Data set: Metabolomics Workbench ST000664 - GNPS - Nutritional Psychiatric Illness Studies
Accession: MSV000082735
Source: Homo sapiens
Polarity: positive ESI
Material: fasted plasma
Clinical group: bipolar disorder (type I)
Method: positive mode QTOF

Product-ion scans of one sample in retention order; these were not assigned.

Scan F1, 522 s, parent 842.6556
784.5755:16 783.6146:3 782.5645:3 778.5883:4 648.6244:5 630.6251:4 195.0354:100 185.0768:5 184.0741:56 116.9679:5

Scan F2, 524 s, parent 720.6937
720.6967:100 662.6519:1 644.6317:5 635.5551:4 605.5460:2 579.5364:27 369.3636:3 264.2684:2 184.0718:5 59.0629:11

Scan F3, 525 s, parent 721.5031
721.4952:100 661.4930:1 661.3190:1 645.6162:1 580.5377:8 579.5360:1 451.2181:3 370.3624:2 184.0723:2 59.0632:6

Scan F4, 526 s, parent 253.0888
253.0901:12 195.0361:100 152.9888:3 134.9785:6 116.9685:65 114.9515:2 88.9373:3 59.0633:45

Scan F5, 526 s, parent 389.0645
389.0645:8 371.0541:21 195.0362:100 134.9787:4 116.9682:31

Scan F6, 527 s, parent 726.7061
726.7036:100 668.6490:7 667.5022:3 650.6418:4 542.4930:3 425.3174:3 371.3557:2 369.3485:3 157.1017:2 59.0631:10

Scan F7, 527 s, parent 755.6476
755.6401:100 738.5483:4 695.5483:4 695.5059:21 670.6127:3 635.4801:4 453.3729:6 323.2227:4 295.1924:3 59.0635:11

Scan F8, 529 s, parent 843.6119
843.6060:100 841.0477:1 825.7299:3 785.5956:1 649.5616:6 648.5530:2 218.0233:2 217.0174:4 184.0735:35 59.0628:11

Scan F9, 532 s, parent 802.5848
785.5592:12 767.5567:3 483.3811:16 427.2500:100 359.3159:81 341.3048:59 285.2811:3 267.2703:11 185.0759:4 184.0728:48

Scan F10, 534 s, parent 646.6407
629.5873:2 611.5786:100 610.5724:5 609.5707:14 345.3181:4 344.3151:10 343.3110:12 342.3073:8 341.3069:3

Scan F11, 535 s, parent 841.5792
841.5833:85 647.5583:100 217.0187:57 184.0743:3

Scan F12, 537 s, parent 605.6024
587.5666:7 468.3676:5 442.3255:5 412.0644:16 412.0471:23 411.0440:55 264.2670:15 218.0209:16 217.0181:100 59.0664:5
